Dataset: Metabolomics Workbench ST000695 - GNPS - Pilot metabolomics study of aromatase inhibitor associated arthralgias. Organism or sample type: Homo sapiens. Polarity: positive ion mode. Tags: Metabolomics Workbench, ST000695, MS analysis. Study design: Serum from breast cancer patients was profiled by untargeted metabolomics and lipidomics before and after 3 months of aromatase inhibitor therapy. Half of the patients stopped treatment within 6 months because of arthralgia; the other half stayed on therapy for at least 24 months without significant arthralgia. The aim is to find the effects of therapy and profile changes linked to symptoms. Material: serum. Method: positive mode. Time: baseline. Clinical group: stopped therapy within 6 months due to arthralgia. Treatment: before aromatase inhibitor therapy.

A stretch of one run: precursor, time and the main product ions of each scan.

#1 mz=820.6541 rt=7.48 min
TALL (above 33% of base peak): 762.601
MEDIUM (8-33%): 184.073

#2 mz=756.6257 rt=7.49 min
TALL (above 33% of base peak): 576.573, 738.625
MEDIUM (8-33%): 184.074, 236.236, 558.566, 615.557
SHORT (below 8%): 594.589

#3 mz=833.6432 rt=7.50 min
TALL (above 33% of base peak): 833.647
MEDIUM (8-33%): 650.585, 774.577
SHORT (below 8%): 184.071, 650.521, 775.613, 788.614

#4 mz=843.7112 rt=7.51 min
TALL (above 33% of base peak): 785.653
MEDIUM (8-33%): 184.073, 843.699

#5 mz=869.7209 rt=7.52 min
TALL (above 33% of base peak): 811.666
MEDIUM (8-33%): 184.072, 811.593, 869.720

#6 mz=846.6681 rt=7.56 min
TALL (above 33% of base peak): 788.617
MEDIUM (8-33%): 184.074, 846.665

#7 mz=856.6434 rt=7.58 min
TALL (above 33% of base peak): 856.643
MEDIUM (8-33%): 184.073, 798.629
SHORT (below 8%): 673.515, 797.506, 797.621

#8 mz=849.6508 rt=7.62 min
TALL (above 33% of base peak): 849.656
MEDIUM (8-33%): 184.073, 791.627
SHORT (below 8%): 185.076, 790.552, 790.621

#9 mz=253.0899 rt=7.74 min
TALL (above 33% of base peak): 59.063, 116.968, 195.036
MEDIUM (8-33%): 253.090
SHORT (below 8%): 134.978

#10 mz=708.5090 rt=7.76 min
TALL (above 33% of base peak): 663.450, 708.506
MEDIUM (8-33%): 495.263, 551.326, 607.390, 667.234
SHORT (below 8%): 439.200, 651.213

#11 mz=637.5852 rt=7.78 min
TALL (above 33% of base peak): 602.522
MEDIUM (8-33%): 337.275, 338.278, 339.291, 340.294, 620.533

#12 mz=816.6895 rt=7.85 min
TALL (above 33% of base peak): 816.688
MEDIUM (8-33%): 184.074, 758.568
SHORT (below 8%): 185.077, 186.078, 798.676

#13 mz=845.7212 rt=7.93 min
TALL (above 33% of base peak): 787.666
MEDIUM (8-33%): 184.073, 845.718

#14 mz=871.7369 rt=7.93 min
TALL (above 33% of base peak): 813.683
MEDIUM (8-33%): 184.073, 871.729

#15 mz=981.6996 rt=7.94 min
TALL (above 33% of base peak): 787.667
MEDIUM (8-33%): 184.073, 981.691

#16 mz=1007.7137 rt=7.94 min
TALL (above 33% of base peak): 813.682
MEDIUM (8-33%): 184.073, 1007.710

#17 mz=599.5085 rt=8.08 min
TALL (above 33% of base peak): 599.511
MEDIUM (8-33%): 59.063
SHORT (below 8%): 59.070

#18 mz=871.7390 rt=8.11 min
TALL (above 33% of base peak): 813.683
MEDIUM (8-33%): 184.074, 871.734

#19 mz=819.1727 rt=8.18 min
TALL (above 33% of base peak): 184.073, 760.606, 777.596, 801.673, 801.712, 802.679, 813.684, 814.675, 819.161
MEDIUM (8-33%): 185.076, 652.596, 764.590, 776.579, 814.718

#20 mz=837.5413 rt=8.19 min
TALL (above 33% of base peak): 643.523, 654.613, 778.601
MEDIUM (8-33%): 184.074, 217.018, 653.608
SHORT (below 8%): 777.599, 824.659

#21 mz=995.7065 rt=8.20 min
TALL (above 33% of base peak): 801.685
MEDIUM (8-33%): 184.073, 995.715

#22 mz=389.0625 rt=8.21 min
TALL (above 33% of base peak): 195.036
MEDIUM (8-33%): 116.968, 371.054
SHORT (below 8%): 389.068

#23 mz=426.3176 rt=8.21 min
TALL (above 33% of base peak): 426.323
MEDIUM (8-33%): 162.945, 409.278, 417.345
SHORT (below 8%): 82.079, 101.063, 336.863

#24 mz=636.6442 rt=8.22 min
TALL (above 33% of base peak): 636.641
MEDIUM (8-33%): 59.061, 601.514, 601.538
SHORT (below 8%): 59.070, 60.046, 239.250, 264.270, 337.274, 339.289, 554.463, 576.456, 618.617, 618.639

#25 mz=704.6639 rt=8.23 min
TALL (above 33% of base peak): 704.665
MEDIUM (8-33%): 59.062, 184.075
SHORT (below 8%): 264.270, 510.367, 702.380, 702.449

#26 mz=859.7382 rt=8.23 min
TALL (above 33% of base peak): 801.683
MEDIUM (8-33%): 184.073, 859.735

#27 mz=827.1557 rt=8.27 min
TALL (above 33% of base peak): 827.160
MEDIUM (8-33%): 184.072
SHORT (below 8%): 185.073, 518.353, 618.621, 619.617, 631.598, 643.600, 767.597, 767.618, 791.652, 797.620, 823.654, 824.675

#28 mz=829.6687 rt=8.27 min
TALL (above 33% of base peak): 811.685
MEDIUM (8-33%): 184.073, 264.268, 631.621, 649.633
SHORT (below 8%): 265.271, 619.623, 630.617, 648.628, 823.664

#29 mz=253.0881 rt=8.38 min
TALL (above 33% of base peak): 59.063, 116.968, 195.036
MEDIUM (8-33%): 253.090
SHORT (below 8%): 134.979

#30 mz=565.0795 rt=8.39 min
TALL (above 33% of base peak): 371.054
MEDIUM (8-33%): 195.036, 329.007, 565.082
SHORT (below 8%): 310.997

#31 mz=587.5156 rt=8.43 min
TALL (above 33% of base peak): 59.062, 587.518
MEDIUM (8-33%): 552.498
SHORT (below 8%): 195.038

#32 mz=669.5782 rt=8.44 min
TALL (above 33% of base peak): 669.582
MEDIUM (8-33%): 59.062, 624.633
SHORT (below 8%): 195.037, 312.284, 651.625

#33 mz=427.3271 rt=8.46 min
TALL (above 33% of base peak): 418.322, 427.330
MEDIUM (8-33%): 264.272
SHORT (below 8%): 136.937, 162.939, 162.950, 180.956, 199.139, 222.027, 232.997, 324.326, 344.982

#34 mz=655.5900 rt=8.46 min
TALL (above 33% of base peak): 655.597
MEDIUM (8-33%): 59.064, 637.630
SHORT (below 8%): 217.008, 300.280, 356.293, 383.316, 384.315, 517.365, 550.489, 579.514, 619.638, 620.561

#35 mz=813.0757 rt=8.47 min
TALL (above 33% of base peak): 632.633, 794.686
MEDIUM (8-33%): 184.073, 264.268, 614.622
SHORT (below 8%): 650.649

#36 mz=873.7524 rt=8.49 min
TALL (above 33% of base peak): 815.699
MEDIUM (8-33%): 184.074, 873.751

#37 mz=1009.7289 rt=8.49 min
TALL (above 33% of base peak): 815.699
MEDIUM (8-33%): 184.073, 1009.722

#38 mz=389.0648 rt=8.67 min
TALL (above 33% of base peak): 195.037
MEDIUM (8-33%): 116.968, 371.056
SHORT (below 8%): 389.069

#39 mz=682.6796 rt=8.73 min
TALL (above 33% of base peak): 619.616, 637.629, 682.681
MEDIUM (8-33%): 59.062, 264.269, 265.272, 647.568, 665.455
SHORT (below 8%): 369.352, 601.616, 624.638

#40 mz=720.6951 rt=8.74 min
TALL (above 33% of base peak): 720.697
MEDIUM (8-33%): 59.063, 579.531
SHORT (below 8%): 184.072, 313.137, 326.227, 369.353, 644.641, 649.422

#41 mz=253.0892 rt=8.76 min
TALL (above 33% of base peak): 59.063, 116.968, 195.036
MEDIUM (8-33%): 253.089
SHORT (below 8%): 134.979

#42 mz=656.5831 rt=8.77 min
TALL (above 33% of base peak): 439.373, 656.576
MEDIUM (8-33%): 383.312, 411.343, 467.413, 495.441, 523.461, 591.376
SHORT (below 8%): 183.175, 579.345, 639.448

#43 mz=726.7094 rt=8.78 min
TALL (above 33% of base peak): 726.701
MEDIUM (8-33%): 59.062, 369.348, 668.572, 709.381, 709.602, 709.631
SHORT (below 8%): 165.087, 481.386, 543.485, 620.638, 668.612, 668.638, 685.439

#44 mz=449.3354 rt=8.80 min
TALL (above 33% of base peak): 59.063, 449.335
MEDIUM (8-33%): 116.972, 195.045, 255.003, 255.089, 388.966, 419.342, 431.901
SHORT (below 8%): 98.985, 197.040, 246.849, 254.087, 369.300

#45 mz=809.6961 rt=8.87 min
TALL (above 33% of base peak): 184.074, 626.586, 750.573
MEDIUM (8-33%): 59.063, 626.525, 749.521, 749.613, 750.512, 792.649
SHORT (below 8%): 604.529, 625.504, 780.542, 792.555, 792.680

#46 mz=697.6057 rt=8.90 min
TALL (above 33% of base peak): 697.600
MEDIUM (8-33%): 59.063, 370.356, 652.651
SHORT (below 8%): 60.066, 264.269, 369.354, 369.364, 633.646, 634.630, 634.655, 634.676, 644.338, 680.438

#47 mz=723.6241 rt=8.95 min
TALL (above 33% of base peak): 706.502, 723.617
MEDIUM (8-33%): 59.064, 632.636, 650.649
SHORT (below 8%): 432.350, 580.363, 614.634

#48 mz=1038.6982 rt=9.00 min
TALL (above 33% of base peak): 195.036, 371.054, 389.065
MEDIUM (8-33%): 844.675, 1038.703

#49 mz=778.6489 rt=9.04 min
TALL (above 33% of base peak): 743.619, 778.657
MEDIUM (8-33%): 221.049, 237.044, 473.335, 491.341, 575.503, 710.387, 761.627
SHORT (below 8%): 547.474, 549.486, 725.609, 731.602

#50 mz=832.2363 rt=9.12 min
TALL (above 33% of base peak): 832.243
MEDIUM (8-33%): 184.075, 355.071
SHORT (below 8%): 221.085, 281.050, 295.101, 341.019, 415.033, 429.091, 503.107, 577.138, 600.497, 649.526, 773.518

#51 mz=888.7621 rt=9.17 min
TALL (above 33% of base peak): 853.728, 888.757
MEDIUM (8-33%): 575.502, 590.484, 591.488, 597.489, 601.514
SHORT (below 8%): 573.490, 577.519, 589.475, 600.505, 830.680, 830.713, 871.724

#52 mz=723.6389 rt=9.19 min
TALL (above 33% of base peak): 59.063, 723.638
MEDIUM (8-33%): 335.219, 369.353, 370.352, 647.658, 663.462, 665.670, 672.577, 706.485, 706.518
SHORT (below 8%): 477.398, 660.678, 678.667

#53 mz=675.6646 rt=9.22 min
TALL (above 33% of base peak): 360.353, 640.630
MEDIUM (8-33%): 675.669

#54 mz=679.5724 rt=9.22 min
TALL (above 33% of base peak): 679.569
MEDIUM (8-33%): 413.265, 634.646, 640.629, 661.674
SHORT (below 8%): 279.287, 360.341, 360.364, 361.353, 363.360, 370.360, 643.669, 662.646, 675.634

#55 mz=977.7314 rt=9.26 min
TALL (above 33% of base peak): 783.579, 977.733
MEDIUM (8-33%): 782.571, 912.475
SHORT (below 8%): 59.064, 184.077, 783.498, 837.675

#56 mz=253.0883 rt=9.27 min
TALL (above 33% of base peak): 59.063, 116.968, 195.036
MEDIUM (8-33%): 253.089
SHORT (below 8%): 134.978

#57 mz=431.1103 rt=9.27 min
TALL (above 33% of base peak): 195.036, 237.083
MEDIUM (8-33%): 116.967

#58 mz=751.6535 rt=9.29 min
TALL (above 33% of base peak): 710.355, 751.657
MEDIUM (8-33%): 59.065
SHORT (below 8%): 195.035, 733.608

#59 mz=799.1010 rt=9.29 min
TALL (above 33% of base peak): 217.018, 411.049, 605.070
MEDIUM (8-33%): 518.487, 587.052, 780.722, 799.090
SHORT (below 8%): 184.080, 640.627, 780.767

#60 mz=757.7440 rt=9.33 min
TALL (above 33% of base peak): 757.745
MEDIUM (8-33%): 100.113, 697.592
SHORT (below 8%): 83.085, 184.073, 337.243, 338.244, 355.251, 356.259, 696.560

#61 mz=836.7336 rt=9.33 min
TALL (above 33% of base peak): 836.730
MEDIUM (8-33%): 184.074, 537.454, 549.487, 551.508, 563.471, 565.483, 577.517, 591.499, 819.658, 819.710
SHORT (below 8%): 491.409, 515.408, 597.489

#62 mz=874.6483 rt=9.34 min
TALL (above 33% of base peak): 217.018, 680.621, 874.653

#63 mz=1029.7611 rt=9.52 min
TALL (above 33% of base peak): 1029.762
SHORT (below 8%): 59.063, 184.071, 195.024, 793.628, 834.599, 835.594, 835.620, 835.658, 895.684, 969.556, 969.730

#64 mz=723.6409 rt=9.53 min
TALL (above 33% of base peak): 723.641
SHORT (below 8%): 59.061, 59.067, 706.505

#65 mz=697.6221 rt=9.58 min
TALL (above 33% of base peak): 697.630
MEDIUM (8-33%): 59.063
SHORT (below 8%): 559.418

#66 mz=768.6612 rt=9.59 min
TALL (above 33% of base peak): 151.076, 184.074, 470.408, 495.444, 750.725, 751.639, 751.727
MEDIUM (8-33%): 423.389, 469.429, 477.444, 495.407, 496.425, 601.494, 732.708

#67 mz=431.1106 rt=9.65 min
TALL (above 33% of base peak): 195.036, 237.083
MEDIUM (8-33%): 116.968
SHORT (below 8%): 431.113

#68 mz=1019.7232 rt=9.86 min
TALL (above 33% of base peak): 195.036, 1019.715
MEDIUM (8-33%): 674.507
SHORT (below 8%): 116.967, 671.509, 674.547, 697.531, 698.514

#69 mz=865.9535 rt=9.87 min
TALL (above 33% of base peak): 576.511, 577.510, 578.515, 580.525, 604.534, 605.529, 606.550, 807.562, 848.728
MEDIUM (8-33%): 578.543, 579.520, 593.502, 807.543, 807.601

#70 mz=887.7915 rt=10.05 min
TALL (above 33% of base peak): 59.064, 870.722
MEDIUM (8-33%): 575.507, 589.478, 590.484, 614.483
SHORT (below 8%): 277.217, 576.513, 577.512, 578.520, 587.471, 588.478, 884.893

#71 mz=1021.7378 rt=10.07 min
TALL (above 33% of base peak): 195.036, 1021.741
MEDIUM (8-33%): 601.519
SHORT (below 8%): 116.968, 599.502, 623.505

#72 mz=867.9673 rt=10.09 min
TALL (above 33% of base peak): 521.457, 549.488, 579.520
MEDIUM (8-33%): 495.433, 523.475, 563.799, 577.515, 578.525, 580.518, 580.543, 611.869, 612.885, 809.604, 850.727

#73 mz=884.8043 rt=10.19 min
TALL (above 33% of base peak): 587.504, 589.519, 599.504, 867.743
MEDIUM (8-33%): 585.488, 597.488, 601.518
SHORT (below 8%): 561.488, 625.520, 849.732, 866.828

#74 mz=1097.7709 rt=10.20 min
TALL (above 33% of base peak): 195.036, 903.741, 1097.775
MEDIUM (8-33%): 587.501, 902.733
SHORT (below 8%): 116.968, 251.195, 589.504, 597.482, 599.505, 601.526, 851.741, 902.700, 927.736

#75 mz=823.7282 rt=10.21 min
TALL (above 33% of base peak): 523.464, 524.470, 525.476, 526.480, 548.474, 549.476, 550.481, 551.492, 552.498, 577.510, 578.509
MEDIUM (8-33%): 522.459, 576.507, 580.532

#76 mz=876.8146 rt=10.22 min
TALL (above 33% of base peak): 575.498, 576.501, 577.508, 578.510, 579.514, 601.508, 602.512, 603.518, 859.753
MEDIUM (8-33%): 573.484, 599.498, 600.504, 604.526, 605.528

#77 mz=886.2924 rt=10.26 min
TALL (above 33% of base peak): 581.834, 613.891, 867.834, 886.292
MEDIUM (8-33%): 264.270, 563.504, 564.507, 587.506, 587.597, 588.501, 589.511, 590.524, 612.509, 868.745

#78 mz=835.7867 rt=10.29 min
TALL (above 33% of base peak): 535.470, 536.475, 537.486, 538.490, 550.490, 561.487, 562.491, 564.506, 575.502, 576.507
MEDIUM (8-33%): 549.486, 563.503, 578.519, 590.519

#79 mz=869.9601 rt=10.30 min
TALL (above 33% of base peak): 535.468, 538.494, 562.482, 564.505, 572.575, 576.507, 811.596
MEDIUM (8-33%): 250.250, 536.482, 549.490, 561.498, 569.497, 590.544, 603.542

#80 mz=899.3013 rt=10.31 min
TALL (above 33% of base peak): 599.502, 601.517
MEDIUM (8-33%): 575.503, 600.508, 602.523, 603.533, 625.518, 881.758, 882.761
SHORT (below 8%): 604.537, 863.746

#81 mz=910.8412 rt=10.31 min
TALL (above 33% of base peak): 577.518, 589.518, 611.502, 637.518, 892.846, 893.755
MEDIUM (8-33%): 563.501, 591.533, 601.518, 612.609, 613.519, 623.504, 625.515, 651.535

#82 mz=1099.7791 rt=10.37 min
TALL (above 33% of base peak): 195.035, 905.758, 1099.787
SHORT (below 8%): 904.727

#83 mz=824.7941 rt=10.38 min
TALL (above 33% of base peak): 524.474, 525.478, 550.490, 551.495, 578.521, 579.524
MEDIUM (8-33%): 523.469, 549.487, 552.505, 553.509, 577.516

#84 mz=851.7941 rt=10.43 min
TALL (above 33% of base peak): 551.494, 552.500, 553.510, 576.505, 577.510, 578.514
MEDIUM (8-33%): 550.489, 554.512, 575.503, 579.525, 580.528, 605.540, 606.544
SHORT (below 8%): 549.486

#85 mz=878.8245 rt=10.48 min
TALL (above 33% of base peak): 577.508, 578.514, 579.520, 580.527, 581.529, 603.523, 604.528, 605.530
MEDIUM (8-33%): 576.505, 602.519, 861.769
SHORT (below 8%): 606.543, 607.547

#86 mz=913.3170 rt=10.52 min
TALL (above 33% of base peak): 894.858, 913.318
MEDIUM (8-33%): 591.534, 608.856, 609.862, 610.871, 611.877, 612.885
SHORT (below 8%): 264.268, 601.514, 603.529, 614.623, 625.517, 627.533

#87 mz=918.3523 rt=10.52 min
TALL (above 33% of base peak): 613.890, 918.350
MEDIUM (8-33%): 612.884, 614.895

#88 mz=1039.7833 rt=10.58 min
TALL (above 33% of base peak): 195.035, 1039.780
MEDIUM (8-33%): 877.812, 881.737, 881.768
SHORT (below 8%): 116.967, 578.511, 857.761, 877.772, 882.759, 957.797, 986.737

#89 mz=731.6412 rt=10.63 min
TALL (above 33% of base peak): 59.063, 184.070, 731.645

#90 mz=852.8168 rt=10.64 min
TALL (above 33% of base peak): 552.507, 553.510, 578.522, 579.526
MEDIUM (8-33%): 551.503, 577.520

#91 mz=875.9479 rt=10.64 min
TALL (above 33% of base peak): 575.502, 576.505, 577.519, 578.522, 601.516, 602.521
MEDIUM (8-33%): 603.534, 604.541, 858.755
